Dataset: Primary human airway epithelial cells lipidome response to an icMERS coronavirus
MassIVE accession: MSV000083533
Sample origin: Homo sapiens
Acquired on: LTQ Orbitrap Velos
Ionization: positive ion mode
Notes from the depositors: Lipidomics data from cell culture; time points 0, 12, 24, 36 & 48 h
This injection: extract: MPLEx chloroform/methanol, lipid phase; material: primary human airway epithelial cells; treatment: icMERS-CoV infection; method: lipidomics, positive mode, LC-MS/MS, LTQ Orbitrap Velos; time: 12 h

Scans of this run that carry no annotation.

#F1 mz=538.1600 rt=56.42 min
```text
417.0349|100
301.0590|98
299.0616|81
149.0450|58
283.0486|46
281.0512|42
300.0624|37
505.1058|24
361.0264|22
167.0555|22
282.0516|18
416.0370|15
415.0361|14
346.9744|14
```

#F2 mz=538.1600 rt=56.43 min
```text
521.1334|100
505.2355|33
283.0744|9
281.0671|6
521.8444|4
282.0654|3
504.5992|3
519.6542|2
```

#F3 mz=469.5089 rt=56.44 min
```text
451.4386|100
452.4445|85
461.0617|28
329.2189|14
409.3477|13
184.0725|12
378.3200|10
434.4930|9
424.3200|8
330.2648|8
382.4573|7
423.4112|7
123.0546|7
302.1080|6
```

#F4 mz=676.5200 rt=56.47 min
```text
365.3144|100
364.3056|65
366.2851|64
658.6423|38
535.5871|32
312.2966|20
391.3177|17
311.2831|15
392.3040|12
313.2748|12
390.3307|10
337.2325|3
657.6740|3
336.2716|3
```

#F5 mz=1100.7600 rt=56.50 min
```text
614.7006|100
613.7055|87
938.8661|67
759.7310|54
612.6863|52
758.8363|36
776.8264|31
1083.0518|24
938.0940|22
498.3670|21
499.5009|16
775.8615|13
500.5247|11
937.1105|9
```

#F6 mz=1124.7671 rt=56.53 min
```text
962.9105|100
1107.0917|63
498.4420|53
800.7238|40
1115.9867|27
510.5871|25
1002.9967|25
638.8922|23
522.4213|23
969.0404|22
1078.8962|20
464.5500|19
786.2881|16
1108.1560|15
```

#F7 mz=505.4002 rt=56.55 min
```text
385.3880|100
384.3933|38
487.5719|29
283.1027|23
281.1170|21
355.3867|18
417.1754|8
282.1461|7
488.7279|5
221.1489|5
416.2154|5
343.0931|5
361.1721|4
354.2486|4
```

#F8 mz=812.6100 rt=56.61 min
```text
184.0280|100
184.9729|26
725.6812|23
627.7275|19
605.6613|14
207.9274|13
753.5752|11
714.7062|9
185.9673|8
794.8252|2
```

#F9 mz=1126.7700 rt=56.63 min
```text
785.7405|100
964.9105|50
784.8734|46
1108.9412|44
422.2543|36
498.3147|35
1110.1665|34
857.0916|28
514.2664|28
518.3634|24
634.8593|20
523.5732|20
965.8508|18
939.3881|16
```

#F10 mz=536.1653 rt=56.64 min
```text
299.0621|100
281.0515|49
415.0370|44
149.0451|44
344.9769|19
167.0557|17
359.0289|16
223.0638|10
221.0845|9
341.0182|7
239.0952|6
225.0432|3
326.9662|3
355.0713|2
```

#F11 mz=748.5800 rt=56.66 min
```text
184.0735|100
185.0772|23
186.0780|10
```

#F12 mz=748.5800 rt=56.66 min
```text
184.0769|100
185.0446|24
364.2801|12
186.0218|11
624.6846|6
730.6582|5
385.2915|4
390.3477|3
705.7330|3
388.3107|2
```

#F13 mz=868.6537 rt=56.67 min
```text
683.6766|100
810.7360|24
850.8954|15
294.1879|6
508.3655|6
737.8354|5
808.6732|4
609.6819|3
307.2970|2
627.5679|2
809.6847|2
```

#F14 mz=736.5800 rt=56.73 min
```text
184.0303|100
184.9948|33
186.0014|13
612.6818|4
```

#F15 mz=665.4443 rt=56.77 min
```text
283.1294|100
647.6443|73
609.5240|67
443.4828|64
646.7274|37
648.6233|36
630.7229|36
608.4615|14
607.5761|13
284.2310|13
371.0731|11
184.1483|10
629.6525|8
465.4861|8
```

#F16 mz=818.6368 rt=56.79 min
```text
633.6971|100
632.6707|18
631.6357|12
760.7606|11
759.6017|6
677.6544|5
184.1173|4
800.6053|2
```

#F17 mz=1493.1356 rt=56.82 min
```text
760.6913|100
734.6849|92
774.7093|15
748.7010|15
735.6667|13
759.7927|12
758.7187|9
761.6691|9
1435.3654|7
733.7363|6
943.8147|6
917.7684|5
732.6893|5
736.7109|3
```

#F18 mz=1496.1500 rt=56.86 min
```text
761.7212|100
735.7078|95
734.7094|80
760.6916|80
762.7257|26
736.7063|21
775.7471|17
749.7040|15
748.7081|14
774.7891|11
944.8230|8
1436.4008|8
918.7972|7
1437.3046|5
```

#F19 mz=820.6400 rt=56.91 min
```text
184.0733|100
146.9819|25
637.5152|21
615.5331|12
761.5167|8
185.0776|5
447.9399|4
237.9499|4
433.3579|3
106.8910|3
142.0918|3
95.1009|3
```

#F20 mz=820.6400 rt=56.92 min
```text
761.7352|100
637.6898|24
762.7101|20
802.7644|11
184.0237|10
633.9008|7
803.8447|5
679.8495|5
635.6910|5
782.8143|3
185.1316|3
774.7263|3
811.6747|2
697.8180|2
```

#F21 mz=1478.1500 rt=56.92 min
```text
718.7014|100
760.6709|79
744.7166|16
774.7385|15
761.8093|13
943.8433|13
732.7166|12
717.7013|11
716.6719|10
734.7126|9
1419.3035|7
719.7941|5
743.7372|4
901.8508|4
```

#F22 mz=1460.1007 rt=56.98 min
```text
760.8120|100
718.7224|17
744.2031|13
742.8165|12
716.7134|11
744.8347|9
676.7034|7
1324.9518|6
762.7035|5
589.6052|4
551.5756|4
627.9204|4
718.0104|4
601.7085|4
```

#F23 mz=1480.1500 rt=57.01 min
```text
719.7227|100
718.7214|90
761.7465|80
760.7585|67
720.7432|36
762.7700|25
734.7522|23
746.7285|22
775.8330|16
944.7798|13
733.8311|12
774.8645|12
732.7675|11
745.8214|11
```

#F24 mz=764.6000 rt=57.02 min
```text
184.0736|100
186.0779|44
185.0772|42
187.0812|10
124.9999|4
```

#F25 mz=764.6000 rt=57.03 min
```text
184.0187|100
186.0197|50
185.0174|48
705.5944|24
186.9942|12
623.6356|6
721.6753|5
188.0852|2
```

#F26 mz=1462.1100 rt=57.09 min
```text
885.8170|100
884.8401|57
308.2319|14
718.8118|14
760.9671|13
744.8146|10
1426.4130|7
745.8558|5
720.7772|5
761.7904|5
762.8245|5
742.7230|4
1403.7758|3
577.6628|3
```

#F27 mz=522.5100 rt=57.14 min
```text
265.2722|100
264.2689|54
266.2754|52
283.2826|20
184.0733|18
284.2856|13
253.2720|13
282.2797|10
252.2684|7
254.2756|6
522.5157|6
104.1073|4
504.5071|3
257.2670|2
```

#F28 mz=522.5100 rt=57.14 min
```text
504.6091|100
265.3215|67
266.3334|30
503.7085|26
283.3359|7
282.3508|4
491.6717|4
505.2505|3
502.6748|3
284.3173|3
184.1025|3
256.3037|2
```

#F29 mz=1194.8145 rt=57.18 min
```text
785.3333|100
841.5098|79
731.5018|72
729.3121|69
675.4673|44
897.5664|40
840.8132|32
619.4512|25
896.8964|22
563.3236|18
953.3973|18
787.5990|18
899.7385|14
784.2079|7
```

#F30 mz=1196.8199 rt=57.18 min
```text
842.6423|100
786.5062|85
843.5057|82
787.4839|77
731.4590|76
732.5458|57
733.5546|55
785.4852|55
730.4347|54
841.7040|54
899.6365|53
898.6859|51
729.4015|48
676.4766|36
```

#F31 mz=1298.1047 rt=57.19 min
```text
184.0735|100
1269.7595|14
1151.1849|9
1247.9828|7
106.8893|6
156.9256|6
1213.7048|6
1075.7791|5
1263.0092|5
1185.5540|5
1114.5833|5
102.9089|5
735.8871|5
808.6362|5
```

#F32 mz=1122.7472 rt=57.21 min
```text
518.4167|100
961.0164|87
634.7761|75
1063.9971|62
856.6389|60
1104.8301|43
651.7892|40
1105.8558|38
1007.1831|16
636.7344|15
784.6444|14
294.1440|12
761.3510|11
562.6110|8
```

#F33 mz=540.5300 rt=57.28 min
```text
184.0734|100
265.2736|14
283.0441|11
352.9020|11
119.1343|10
264.2669|9
212.9933|9
351.4081|8
488.3582|8
467.4442|8
513.8412|8
336.0927|8
133.9409|7
```

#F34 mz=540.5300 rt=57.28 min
```text
522.5833|100
523.3755|25
507.3177|5
504.7017|5
524.2805|4
184.1351|2
520.6517|2
```

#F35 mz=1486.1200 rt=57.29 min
```text
786.8430|100
627.7708|81
768.7325|57
760.7389|36
786.1338|21
577.6480|17
744.8645|15
718.8087|15
884.8251|13
620.8554|8
761.7191|8
783.8596|7
927.8970|7
744.0188|5
```

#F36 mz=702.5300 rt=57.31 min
```text
365.3307|100
561.6326|96
364.3429|87
391.3670|78
684.6733|59
392.3460|59
366.3148|54
390.3723|50
338.3362|26
339.3615|17
337.3555|16
683.6779|12
312.3155|12
311.3130|9
```

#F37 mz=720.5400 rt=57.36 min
```text
579.6213|100
184.0522|28
578.6895|24
577.6655|13
185.0247|5
580.3930|4
```

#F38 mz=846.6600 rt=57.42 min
```text
661.7494|100
828.7899|85
760.7194|64
788.8256|46
787.7162|38
184.0935|29
761.7933|28
661.1056|24
786.8826|24
659.7919|18
603.7753|14
775.7791|13
590.5676|8
504.4214|7
```

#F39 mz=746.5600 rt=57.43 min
```text
605.6882|100
184.1190|95
604.8157|14
603.6832|8
703.7153|5
185.1196|3
606.4296|2
577.7190|2
```

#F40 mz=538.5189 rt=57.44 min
```text
184.0734|100
264.2691|23
301.0608|17
299.0620|13
417.0334|12
104.1072|10
226.0835|8
283.0491|8
97.9790|6
388.9618|6
214.7725|6
111.0347|6
279.0834|5
346.1427|5
```

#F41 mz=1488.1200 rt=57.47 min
```text
603.7139|100
744.6642|87
911.8038|83
628.6821|67
885.8025|62
768.8174|61
910.9460|53
627.7188|51
629.6547|50
769.6870|49
884.7587|39
577.6252|34
770.7311|33
719.7947|30
```

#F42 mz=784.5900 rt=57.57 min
```text
184.0533|100
724.6288|84
725.6217|44
600.6250|14
723.6852|7
601.6145|6
599.8980|3
```

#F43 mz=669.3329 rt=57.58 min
```text
652.2655|100
295.2678|67
339.9860|21
650.7730|18
277.2902|8
```

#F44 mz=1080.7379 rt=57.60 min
```text
1062.9099|100
576.7011|55
918.8341|22
900.9836|12
738.7775|9
1063.7860|6
594.8586|5
768.7220|3
1052.8896|3
603.5806|3
798.6248|2
478.3662|2
960.4707|2
```

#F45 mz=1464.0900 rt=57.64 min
```text
184.0735|100
578.5237|18
604.5416|16
577.5134|15
603.5367|14
1269.7010|12
1151.1486|11
605.5336|7
1298.4095|7
1403.3173|7
1300.5194|7
199.0496|6
676.3278|6
1125.8301|6
```

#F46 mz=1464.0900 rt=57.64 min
```text
604.6499|100
603.6378|72
578.6366|67
745.6399|65
719.6423|50
577.6204|48
605.6433|47
744.6198|46
746.6614|42
718.5591|38
579.5873|35
720.6595|31
760.7733|5
944.9037|3
```

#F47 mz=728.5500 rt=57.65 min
```text
391.3617|100
390.3799|71
392.3475|48
710.7067|29
338.3399|21
337.3373|13
339.3480|13
709.7067|12
389.4156|7
388.3689|5
587.7088|4
```

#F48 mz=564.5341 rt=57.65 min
```text
107.0493|100
184.0734|80
108.0526|28
264.2685|22
546.5176|7
284.2958|5
282.2797|4
159.0808|4
266.2854|3
267.2686|3
489.4017|3
125.0011|3
252.2673|3
273.7650|2
```

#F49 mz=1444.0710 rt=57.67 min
```text
577.6455|100
603.7152|93
726.7404|65
718.6761|62
744.8008|49
700.6498|29
966.9923|23
390.4676|21
744.1725|7
578.6704|6
337.4154|6
585.6746|5
993.0597|4
460.4569|4
```

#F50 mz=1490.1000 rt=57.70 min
```text
184.0736|100
604.5392|20
603.5329|13
605.5450|8
1300.9020|6
124.9993|6
1151.3597|4
1151.0891|3
932.9325|3
971.7678|3
1402.9457|3
1128.9653|3
1404.2961|3
158.0077|3
```

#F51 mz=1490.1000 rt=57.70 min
```text
604.6467|100
745.6431|69
603.6624|63
605.6317|48
744.6177|44
746.6663|43
786.6619|4
760.7407|3
704.6853|3
```

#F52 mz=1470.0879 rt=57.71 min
```text
603.6288|100
744.6571|51
726.6616|39
992.9210|12
390.3031|11
585.7434|7
725.9118|4
745.4080|3
604.6470|3
743.1552|3
708.7139|2
337.3494|2
```

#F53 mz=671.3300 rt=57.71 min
```text
654.3575|100
295.2825|50
342.1201|15
653.0888|12
340.1147|10
652.0522|3
341.2061|3
```

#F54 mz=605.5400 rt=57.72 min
```text
265.3125|100
266.2991|87
322.3500|32
530.6395|27
267.3034|26
321.3425|22
248.2783|21
247.2797|21
531.6343|20
323.3835|11
149.1680|6
151.1068|6
548.6290|5
163.1651|5
```

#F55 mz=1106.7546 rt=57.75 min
```text
620.8786|100
824.8182|71
618.3246|49
532.4328|37
926.6191|27
981.0604|24
1063.9094|23
758.8383|21
302.2781|20
1089.3341|20
1012.1331|20
629.5491|18
600.6892|16
547.8075|16
```

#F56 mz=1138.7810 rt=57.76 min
```text
1121.0725|100
516.4338|65
652.7720|56
814.8826|43
976.8917|42
882.6599|35
779.0546|30
553.4938|29
1079.8818|28
1107.2592|26
634.7360|24
1061.2350|21
555.3600|19
616.7130|18
```

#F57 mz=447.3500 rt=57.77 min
```text
289.1281|100
141.0713|64
307.2302|30
85.0891|18
99.0860|15
431.1654|14
149.0505|5
```

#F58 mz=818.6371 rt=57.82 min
```text
633.7430|100
760.7811|30
800.8613|20
759.7655|14
677.7610|13
184.1493|8
632.6887|7
758.9078|5
801.7927|5
635.7114|3
504.5707|3
761.7283|2
```

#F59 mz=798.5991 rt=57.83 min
```text
739.5935|100
184.0716|97
657.6793|15
615.7136|5
755.6299|2
740.5006|2
184.8298|2
```

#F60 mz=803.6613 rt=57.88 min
```text
184.0063|100
745.6426|28
785.7687|21
744.7046|12
618.6674|4
184.9194|3
662.7296|3
604.6655|3
620.7204|2
```

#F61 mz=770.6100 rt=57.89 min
```text
629.6824|100
184.0853|60
628.7183|22
627.6830|9
711.7104|3
630.3714|3
603.6445|2
185.0804|2
```

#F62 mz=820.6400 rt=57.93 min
```text
184.0626|100
802.8091|45
482.5132|27
640.8518|22
761.7072|21
561.6827|19
635.8957|18
679.7810|11
635.0747|6
803.7498|5
184.8852|5
637.7886|5
762.8260|4
633.7904|4
```

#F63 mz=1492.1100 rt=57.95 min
```text
605.6353|100
604.6432|87
746.7015|79
760.7249|59
606.6321|55
745.6837|53
732.6708|49
603.6567|41
747.7244|41
786.7095|35
706.6662|23
748.8159|21
607.7440|17
744.6328|15
```

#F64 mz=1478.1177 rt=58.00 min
```text
718.6936|100
760.6842|84
734.7271|24
692.7466|21
786.8563|15
732.8297|13
774.9166|12
744.8282|12
943.8491|11
733.7874|10
1419.4009|9
761.7810|9
787.8501|8
604.7050|6
```

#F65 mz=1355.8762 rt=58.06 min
```text
786.6187|100
1153.0441|25
800.8929|22
749.0075|18
793.0172|18
1337.8959|17
666.7980|15
1296.3695|13
1324.4657|11
829.0795|11
746.8450|8
748.3542|8
913.7557|8
692.4184|7
```

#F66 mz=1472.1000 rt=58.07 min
```text
604.6095|100
745.6577|87
603.6577|74
744.6324|71
727.6265|55
605.6100|48
746.7070|46
728.6327|45
726.5950|37
390.4142|19
995.0577|11
391.3448|9
364.3544|7
994.0435|6
```

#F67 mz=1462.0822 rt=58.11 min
```text
603.6227|100
744.6095|63
577.6293|61
718.6149|38
1321.1984|3
578.5911|2
745.3517|2
```

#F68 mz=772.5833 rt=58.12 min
```text
184.0236|100
631.6665|39
603.6576|12
630.6534|7
184.9412|5
629.5955|5
729.5909|4
754.8236|3
713.6417|3
```

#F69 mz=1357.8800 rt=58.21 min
```text
760.8680|100
993.1204|35
1154.9845|32
872.1514|21
1339.2562|20
1234.3196|19
1340.6698|14
572.6221|13
1271.3622|12
1147.2477|12
666.7876|12
762.1161|8
1067.0051|7
1180.1135|7
```

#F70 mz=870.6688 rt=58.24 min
```text
294.0896|100
184.0736|78
309.2793|34
307.2639|31
604.5168|4
516.1955|4
672.9230|4
558.0627|4
596.4784|4
560.8228|4
549.5950|4
360.7264|3
648.8757|3
139.0171|3
```

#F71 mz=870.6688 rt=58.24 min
```text
685.7072|100
294.0274|48
309.3364|39
812.7821|34
307.3278|18
852.7898|12
685.0355|10
196.0923|8
504.6520|7
810.8890|7
184.0525|6
811.8629|5
772.8434|5
686.6393|5
```

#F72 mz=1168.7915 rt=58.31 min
```text
1006.9485|100
682.7595|89
844.9291|84
786.7568|47
604.7102|24
664.8363|23
468.3663|23
1032.0599|19
1151.1603|19
608.5011|19
988.8113|18
1094.1713|17
680.8160|16
454.7656|14
```

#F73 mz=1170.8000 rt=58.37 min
```text
1008.9932|100
1153.0167|76
683.9283|39
1008.0902|35
684.8097|28
953.8429|22
666.8906|22
538.1382|21
832.8071|20
686.0524|18
787.8307|16
808.9188|16
957.7997|14
847.1675|10
```

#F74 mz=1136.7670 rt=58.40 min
```text
1119.0616|100
1076.8987|57
835.9808|41
811.8101|38
798.7200|35
554.3346|32
450.0078|31
974.7474|28
995.9757|28
309.2484|27
650.7914|27
528.3923|24
526.4340|20
524.4734|19
```

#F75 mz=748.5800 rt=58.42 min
```text
184.0111|100
607.6197|33
705.5990|33
605.6550|14
606.6387|7
184.9017|4
625.6359|2
604.6859|2
```

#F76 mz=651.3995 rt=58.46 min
```text
429.2947|100
443.3745|97
533.4468|97
325.2335|91
339.2554|75
235.1620|44
573.5280|43
633.6222|42
221.0982|37
351.2346|32
365.3609|26
632.7192|26
455.3784|19
547.4109|16
```

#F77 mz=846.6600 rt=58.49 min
```text
661.7178|100
660.7166|22
184.1268|21
787.5300|17
828.8009|17
788.7943|16
659.8793|13
587.8002|6
663.6860|6
508.4888|5
482.4072|4
605.7247|4
562.3284|3
564.3860|3
```

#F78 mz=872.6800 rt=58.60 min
```text
687.7739|100
854.8639|25
786.7743|25
814.8231|16
787.8181|13
613.7183|12
605.8167|11
812.8087|8
508.4989|7
184.0901|6
813.7672|6
685.7570|6
686.8085|4
774.7583|3
```

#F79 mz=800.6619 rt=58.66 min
```text
638.7349|100
184.1057|43
741.7112|24
782.7496|10
659.6565|9
615.6758|4
198.0759|3
757.7561|3
740.8301|2
185.1460|2
```

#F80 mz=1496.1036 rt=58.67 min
```text
629.6577|100
630.6512|96
771.6473|79
770.6557|66
603.7056|31
752.6246|30
744.6458|28
727.7114|27
726.6821|25
604.6490|23
753.6592|20
745.6954|17
993.9504|16
364.2400|14
```

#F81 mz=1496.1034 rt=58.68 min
```text
629.7043|100
770.6606|73
726.6260|30
603.6802|26
744.6481|23
752.6721|21
734.6452|20
993.0939|18
761.7695|15
735.7963|14
760.7213|14
390.2828|8
364.3895|7
363.4079|5
```

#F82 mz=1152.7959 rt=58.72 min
```text
665.7958|100
990.9163|97
666.8522|56
664.7391|38
1135.0430|32
629.8696|32
826.8890|23
1116.9686|22
647.8105|21
481.6726|21
828.0476|18
989.9506|16
991.7548|16
829.0215|15
```

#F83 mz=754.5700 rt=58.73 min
```text
264.2686|100
364.2926|44
574.5560|33
365.2957|28
363.2897|25
252.2685|17
164.0084|12
576.5710|11
292.2999|11
184.0734|10
282.2793|10
562.5567|9
613.5069|9
391.2807|9
```

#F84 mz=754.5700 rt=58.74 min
```text
391.3142|100
574.6433|82
390.3367|73
392.3174|56
736.7122|40
364.3182|35
365.3254|27
613.6559|25
592.6750|24
363.3461|15
576.6627|13
711.6195|9
695.5854|8
366.2855|6
```

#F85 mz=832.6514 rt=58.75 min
```text
184.0734|100
246.0894|24
649.5147|21
185.0774|10
146.9822|9
773.5013|4
355.0695|4
186.0770|4
627.5345|3
281.0526|3
248.1058|2
415.0361|2
698.0169|2
```

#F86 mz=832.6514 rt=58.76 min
```text
773.8030|100
647.7604|25
814.8304|24
355.2180|23
649.6445|17
184.1622|12
691.7883|9
494.4896|9
815.7855|8
773.1863|8
468.4978|8
789.6025|7
774.8364|7
429.2906|5
```

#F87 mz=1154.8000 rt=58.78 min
```text
666.8008|100
992.9064|82
1137.0988|81
1075.4050|51
979.2177|50
484.2467|41
1073.0906|39
940.8302|39
1016.0573|39
1124.8298|38
487.3659|37
650.9547|33
758.8364|32
468.4152|30
```

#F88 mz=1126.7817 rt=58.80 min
```text
498.3890|100
1108.9918|28
539.3125|11
1115.4343|11
802.8894|8
639.8114|7
1050.6360|6
499.4781|6
1110.0613|5
826.9409|5
514.6635|5
553.1611|4
439.4180|4
964.8943|4
```

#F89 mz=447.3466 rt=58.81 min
```text
289.1381|100
141.1119|64
307.1559|35
85.1021|18
99.1082|15
431.0296|14
429.4068|5
148.9491|4
```

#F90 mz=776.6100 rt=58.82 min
```text
184.0570|100
185.0313|24
652.6473|10
733.6245|9
732.6294|7
186.0556|7
758.7451|5
635.7487|3
717.7332|3
651.6676|2
716.6292|2
```

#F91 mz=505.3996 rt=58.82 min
```text
446.2767|100
184.0729|75
267.2887|65
266.2834|59
109.1014|47
249.1849|39
460.9686|36
457.3536|35
165.1629|35
```
